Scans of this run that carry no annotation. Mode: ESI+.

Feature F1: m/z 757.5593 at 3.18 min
367.279 <41>
413.264 <999>

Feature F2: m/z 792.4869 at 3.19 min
184.069 <106>
184.091 <177>
202.075 <74>
341.303 <48>
446.256 <165>
447.245 <110>
447.281 <110>
448.247 <166>
448.304 <166>
486.354 <999>
493.382 <174>
589.519 <63>
714.514 <70>
732.412 <353>
732.512 <283>
734.487 <566>
734.518 <495>
736.327 <71>
774.514 <508>
775.471 <291>

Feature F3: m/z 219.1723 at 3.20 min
93.073 <44>
98.976 <999>
107.079 <47>
119.086 <114>
121.104 <151>
133.096 <123>
146.102 <55>
147.080 <55>
159.001 <269>
159.032 <421>
160.126 <77>
161.117 <58>
163.032 <78>
187.110 <125>
202.108 <43>
202.124 <43>
203.144 <615>

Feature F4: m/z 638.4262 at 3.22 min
59.063 <122>
339.286 <21>
525.193 <23>
526.168 <9>
526.187 <36>
581.255 <7>
582.237 <40>
582.262 <38>
582.311 <7>
593.337 <7>
603.532 <7>
603.560 <8>
621.284 <5>
621.319 <19>
638.428 <999>

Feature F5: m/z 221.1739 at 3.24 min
59.064 <145>
101.007 <759>
133.103 <436>
143.048 <903>
151.076 <464>
161.096 <838>
175.150 <999>
221.175 <561>

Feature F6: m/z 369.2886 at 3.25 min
59.058 <9>
59.065 <13>
84.082 <8>
102.096 <21>
147.111 <13>
324.324 <154>
324.357 <10>
328.220 <10>
351.218 <15>
351.333 <10>
352.198 <10>
369.288 <999>

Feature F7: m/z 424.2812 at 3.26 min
237.149 <81>
323.225 <999>
341.230 <31>
364.253 <51>
383.246 <146>
424.286 <197>

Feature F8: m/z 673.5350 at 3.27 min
329.222 <56>
329.244 <999>
367.251 <59>
367.284 <333>
393.313 <61>
395.300 <123>
399.241 <62>
400.253 <144>
578.073 <50>
613.499 <795>
638.457 <130>
673.530 <890>

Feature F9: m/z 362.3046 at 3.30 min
57.072 <30>
71.087 <35>
253.254 <173>
295.232 <44>
327.289 <999>
345.192 <34>
345.264 <45>
345.300 <593>
362.308 <318>

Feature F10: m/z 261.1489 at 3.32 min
98.974 <999>
99.977 <349>
140.005 <206>
158.988 <176>
159.034 <198>
160.000 <552>
187.136 <48>
191.088 <48>
220.098 <207>
261.150 <451>

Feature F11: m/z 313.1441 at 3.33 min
91.055 <651>
149.023 <999>
205.084 <286>
212.125 <63>
239.067 <109>
268.261 <32>
296.203 <33>
296.333 <87>
313.145 <601>

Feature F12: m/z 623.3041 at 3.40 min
59.064 <115>
230.168 <19>
561.138 <29>
563.204 <29>
563.236 <29>
563.309 <88>
605.208 <30>
623.306 <999>

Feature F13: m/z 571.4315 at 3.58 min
71.088 <8>
89.060 <30>
133.085 <43>
177.111 <40>
221.139 <15>
265.166 <9>
293.207 <20>
301.143 <13>
341.336 <11>
353.219 <9>
385.371 <10>
413.266 <199>
428.260 <16>
436.772 <17>
562.915 <226>
563.408 <12>
571.429 <999>

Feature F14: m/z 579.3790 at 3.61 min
301.140 <999>
579.386 <283>

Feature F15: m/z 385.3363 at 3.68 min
59.063 <190>
81.071 <35>
83.084 <49>
88.114 <335>
97.066 <53>
133.065 <38>
133.104 <30>
137.098 <30>
145.106 <50>
147.115 <92>
149.134 <56>
156.958 <33>
159.114 <74>
159.126 <33>
173.132 <114>
177.130 <61>
194.008 <60>
199.152 <64>
201.166 <118>
213.164 <60>
215.182 <38>
219.177 <48>
227.177 <118>
255.208 <31>
259.238 <70>
275.271 <191>
289.920 <33>
293.280 <434>
298.307 <34>
303.140 <83>
303.169 <45>
311.294 <57>
325.292 <39>
367.335 <999>

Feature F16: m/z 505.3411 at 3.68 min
59.063 <150>
89.059 <27>
115.089 <25>
133.060 <6>
133.085 <13>
177.111 <20>
221.140 <17>
223.093 <8>
309.185 <16>
341.326 <11>
362.214 <17>
370.741 <9>
375.237 <14>
391.274 <14>
392.295 <23>
423.324 <33>
423.353 <15>
432.260 <15>
447.264 <11>
488.355 <31>
496.871 <197>
505.342 <999>

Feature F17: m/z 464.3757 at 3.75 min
74.098 <456>
423.323 <988>
431.086 <30>
447.113 <46>
447.285 <234>
447.406 <89>
464.374 <999>

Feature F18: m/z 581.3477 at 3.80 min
59.063 <195>
191.155 <59>
301.141 <294>
302.145 <409>
303.146 <333>
503.245 <29>
518.934 <29>
521.245 <22>
525.171 <30>
579.512 <16>
581.348 <999>

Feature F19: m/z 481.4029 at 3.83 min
59.061 <142>
88.114 <718>
89.116 <409>
90.073 <68>
90.119 <81>
132.136 <98>
132.149 <43>
167.997 <265>
168.996 <217>
203.039 <92>
261.158 <44>
301.135 <53>
301.165 <59>
317.114 <67>
371.084 <53>
379.176 <53>
380.112 <60>
393.286 <54>
407.204 <158>
413.266 <999>
419.029 <84>
420.954 <70>
421.308 <98>
423.255 <84>
439.221 <107>
463.247 <132>
463.268 <257>
463.361 <44>
463.403 <44>
463.422 <110>
463.453 <59>
464.329 <221>
464.361 <81>
464.400 <103>
479.809 <60>

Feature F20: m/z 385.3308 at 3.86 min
59.064 <296>
59.072 <61>
88.113 <158>
95.084 <53>
109.108 <49>
123.112 <52>
129.051 <71>
145.098 <106>
149.134 <57>
159.122 <177>
173.130 <39>
185.130 <74>
187.138 <75>
213.165 <97>
231.175 <59>
241.186 <97>
254.201 <37>
255.208 <72>
264.954 <67>
275.270 <175>
293.282 <100>
298.242 <94>
301.146 <81>
303.144 <214>
317.202 <42>
324.329 <81>
324.353 <95>
324.953 <91>
324.987 <99>
325.036 <56>
367.299 <52>
367.329 <999>
367.359 <105>
367.396 <60>
368.369 <154>
368.388 <86>

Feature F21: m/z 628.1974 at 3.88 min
207.032 <65>
223.064 <247>
241.076 <48>
266.999 <183>
281.052 <159>
297.081 <71>
341.018 <176>
355.071 <860>
371.101 <999>
429.095 <179>
445.121 <280>
593.166 <45>
611.180 <42>
611.333 <34>
628.196 <818>

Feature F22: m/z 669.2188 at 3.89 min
59.063 <107>
184.070 <29>
279.087 <38>
279.099 <9>
279.118 <18>
279.159 <18>
279.210 <18>
355.279 <5>
398.879 <11>
413.274 <59>
571.484 <25>
606.897 <20>
606.993 <20>
607.231 <25>
608.906 <13>
609.101 <13>
651.341 <27>
652.311 <14>
652.347 <7>
652.373 <48>
652.400 <14>
669.222 <999>

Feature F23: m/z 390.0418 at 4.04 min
101.058 <161>
119.088 <58>
129.049 <121>
149.026 <999>
167.036 <138>
279.158 <668>
311.302 <564>
349.059 <299>
355.240 <201>
373.208 <412>
373.314 <515>
373.335 <206>

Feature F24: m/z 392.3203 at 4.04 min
71.087 <45>
149.023 <999>
150.026 <590>
167.034 <149>
168.037 <81>
262.152 <33>
279.160 <51>
280.163 <94>

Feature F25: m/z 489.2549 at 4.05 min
99.092 <110>
149.028 <24>
160.989 <78>
169.085 <19>
204.982 <166>
273.124 <73>
317.107 <581>
335.134 <18>
377.129 <175>
377.183 <38>
472.298 <21>
489.250 <999>

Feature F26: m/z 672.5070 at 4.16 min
133.065 <12>
177.091 <141>
184.072 <10>
301.142 <17>
302.148 <18>
393.298 <125>
394.302 <156>
459.258 <34>
547.034 <8>
655.285 <6>
655.496 <9>
655.521 <5>
672.506 <999>

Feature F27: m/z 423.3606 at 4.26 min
59.062 <641>
88.111 <241>
149.024 <940>
327.033 <232>
350.323 <960>
378.959 <999>
406.277 <776>
406.310 <517>

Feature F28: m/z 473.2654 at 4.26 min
59.062 <153>
88.114 <19>
413.269 <342>
413.295 <51>
414.266 <62>
415.261 <41>
415.288 <31>
473.266 <999>

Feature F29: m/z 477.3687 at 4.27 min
59.062 <442>
86.072 <65>
88.116 <26>
149.022 <137>
417.284 <57>
459.370 <80>
460.275 <141>
477.369 <999>

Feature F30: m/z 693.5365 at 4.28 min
115.110 <53>
117.090 <54>
173.155 <198>
184.069 <184>
301.129 <43>
301.142 <160>
301.157 <93>
302.144 <549>
303.138 <101>
303.156 <144>
405.326 <83>
413.266 <585>
414.271 <975>
414.312 <51>
415.274 <999>
578.524 <391>
676.482 <151>
685.009 <65>

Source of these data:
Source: Homo sapiens
Genotype: PNPLA3 I148M variant overexpression
Material: HuH-7_Lok liver cell line cells
Medium: delipidated serum DMEM
Strain: HuH-7_Lok
Dose: 200 µM oleate for 24 h
Treatment: BSA-oleate
Study: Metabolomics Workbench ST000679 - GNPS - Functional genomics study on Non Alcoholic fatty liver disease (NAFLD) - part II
